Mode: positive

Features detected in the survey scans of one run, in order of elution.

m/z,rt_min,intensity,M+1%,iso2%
100.932,18.14,8.1e0,-,-
408.776,18.15,3.5e1,-,-
410.755,18.15,2.1e1,-,-
256.878,18.15,1.7e1,-,-
304.878,18.16,2.1e1,-,-
146.984,18.16,1.0e1,-,-
131.929,18.16,9.5e0,-,-
422.762,18.16,8.2e0,-,-
334.865,18.16,4.6e1,-,-
276.889,18.16,2.6e1,-,-
144.990,18.17,1.6e1,-,-
259.878,18.18,2.8e1,-,-
236.939,18.19,1.4e1,-,-
140.995,18.19,1.3e1,-,-
396.740,18.20,8.6e0,-,-
410.749,18.21,2.1e1,-,-
131.974,18.21,1.5e1,-,-
117.967,18.21,9.4e0,-,-
115.972,18.22,3.8e1,-,-
184.983,18.22,2.0e1,-,-
244.865,18.22,1.8e1,-,-
130.014,18.22,1.1e1,-,-
114.972,18.23,6.3e1,-,-
117.944,18.23,3.0e1,-,-
408.762,18.23,3.0e1,-,-
294.845,18.23,1.0e1,-,-
110.525,18.23,8.9e0,-,-
263.861,18.25,3.3e1,-,-
156.971,18.25,2.1e1,-,-
149.955,18.25,1.2e1,-,-
140.962,18.27,1.8e1,-,-
143.963,18.28,4.8e1,-,-
291.850,18.28,1.5e1,-,-
130.010,18.28,9.1e0,-,-
263.857,18.29,3.4e1,-,-
102.017,18.29,1.0e1,-,-
310.837,18.30,2.8e1,-,-
338.828,18.30,2.6e1,-,-
158.009,18.31,2.2e1,-,-
100.516,18.31,1.1e1,-,-
158.000,18.32,1.9e1,-,-
135.952,18.32,1.0e1,-,-
115.969,18.34,2.3e1,-,-
244.871,18.34,1.2e1,-,-
260.877,18.34,8.1e0,-,-
361.780,18.35,1.1e1,-,-
143.966,18.36,4.7e1,-,-
193.921,18.37,4.4e1,-,-
100.940,18.37,1.3e1,-,-
163.942,18.37,1.2e1,-,-
129.958,18.37,9.1e0,-,-
117.937,18.38,2.3e1,-,-
124.962,18.38,9.1e0,-,-
137.974,18.38,1.1e1,-,-
130.012,18.38,9.1e0,-,-
115.973,18.39,2.1e1,-,-
408.774,18.39,2.0e1,-,-
303.872,18.39,1.6e1,-,-
165.448,18.39,1.2e1,-,-
258.882,18.40,6.4e1,-,-
139.968,18.41,5.6e1,-,-
107.957,18.41,1.6e1,-,-
158.003,18.43,1.5e1,-,-
111.979,18.43,2.8e1,-,-
140.995,18.44,1.6e1,-,-
128.958,18.45,5.8e1,-,-
256.889,18.45,1.2e1,-,-
103.961,18.45,8.7e0,-,-
140.956,18.46,1.0e1,-,-
338.834,18.47,1.6e1,-,-
193.918,18.48,3.5e1,-,-
159.967,18.48,2.7e1,-,-
128.956,18.51,5.1e1,-,-
246.857,18.51,3.7e1,-,-
131.978,18.51,1.0e1,-,-
159.970,18.52,2.5e1,-,-
158.006,18.53,1.9e1,-,-
258.882,18.54,4.9e1,-,-
111.977,18.54,1.9e1,-,-
107.960,18.56,1.5e1,-,-
235.868,18.56,1.4e1,-,-
131.932,18.56,1.0e1,-,-
256.886,18.57,1.0e1,-,-
102.015,18.57,9.1e0,-,-
112.962,18.58,1.5e1,-,-
111.029,18.58,7.3e0,-,-
146.941,18.60,2.3e1,-,-
154.971,18.60,2.1e1,-,-
149.954,18.60,1.0e1,-,-
193.924,18.61,2.4e1,-,-
137.968,18.61,1.1e1,-,-
135.949,18.62,3.0e1,-,-
263.862,18.62,2.7e1,-,-
258.881,18.64,5.1e1,-,-
310.845,18.64,8.1e0,-,-
186.958,18.65,5.0e1,-,-
143.965,18.65,4.6e1,-,-
262.856,18.65,1.1e1,-,-
112.967,18.65,1.1e1,-,-
139.969,18.66,4.0e1,-,-
159.974,18.67,3.0e1,-,-
236.935,18.67,8.1e0,-,-
143.960,18.68,4.1e1,-,-
182.974,18.68,2.2e1,-,-
275.878,18.69,8.5e0,-,-
100.939,18.71,2.3e1,-,-
146.944,18.71,2.5e1,-,-
102.017,18.71,8.1e0,-,-
408.777,18.73,1.4e1,-,-
184.985,18.73,1.3e1,-,-
115.977,18.74,1.4e1,-,-
140.997,18.74,9.1e0,-,-
101.978,18.74,8.1e0,-,-
246.856,18.75,3.2e1,-,-
149.962,18.76,1.0e1,-,-
142.962,18.76,3.4e1,-,-
146.939,18.78,2.5e1,-,-
158.004,18.79,1.3e1,-,-
263.858,18.81,1.9e1,-,-
163.944,18.82,1.8e1,-,-
135.949,18.83,3.0e1,-,-
100.939,18.83,2.1e1,-,-
159.964,18.83,1.7e1,-,-
143.963,18.85,4.4e1,-,-
112.958,18.85,1.1e1,-,-
111.981,18.87,8.9e0,-,-
246.858,18.88,2.4e1,-,-
135.948,18.89,3.1e1,-,-
158.006,18.89,1.2e1,-,-
275.884,18.89,8.1e0,-,-
186.959,18.90,3.7e1,-,-
107.000,18.91,9.9e0,-,-
114.971,18.93,1.8e1,-,-
195.917,18.93,7.7e0,-,-
107.958,18.94,1.9e1,-,-
100.936,18.95,2.0e1,-,-
102.018,18.97,7.1e0,-,-
106.996,18.98,8.1e0,-,-
263.862,18.99,1.6e1,-,-
246.857,19.02,1.8e1,-,-
184.982,19.03,1.0e1,-,-
159.967,19.04,1.6e1,-,-
111.980,19.04,7.3e0,-,-
146.944,19.04,2.9e1,-,-
114.967,19.05,1.5e1,-,-
262.852,19.05,1.2e1,-,-
186.961,19.07,2.6e1,-,-
182.974,19.09,1.3e1,-,-
146.941,19.12,2.1e1,-,-
246.859,19.12,1.3e1,-,-
135.950,19.13,3.7e1,-,-
100.941,19.14,2.3e1,-,-
159.964,19.14,2.0e1,-,-
241.891,19.15,9.3e0,-,-
163.943,19.15,1.6e1,-,-
186.956,19.16,2.8e1,-,-
158.005,19.18,9.1e0,-,-
100.937,19.21,1.4e1,-,-
118.946,19.22,5.4e1,-,-
106.999,19.22,1.3e1,-,-
281.050,19.24,1.2e1,-,-
140.963,19.24,9.1e0,-,-
163.947,19.25,1.2e1,-,-
145.929,19.25,3.8e1,-,-
100.942,19.25,1.4e1,-,-
146.941,19.27,2.0e1,-,-
139.974,19.27,1.5e1,-,-
112.962,19.27,1.2e1,-,-
135.951,19.30,3.7e1,-,-
143.964,19.31,2.8e1,-,-
158.007,19.34,9.1e0,-,-
163.942,19.36,2.2e1,-,-
146.937,19.36,1.6e1,-,-
156.972,19.37,9.1e0,-,-
154.969,19.40,7.1e0,-,-
258.880,19.41,1.4e1,-,-
114.970,19.42,1.1e1,-,-
263.849,19.43,1.1e1,-,-
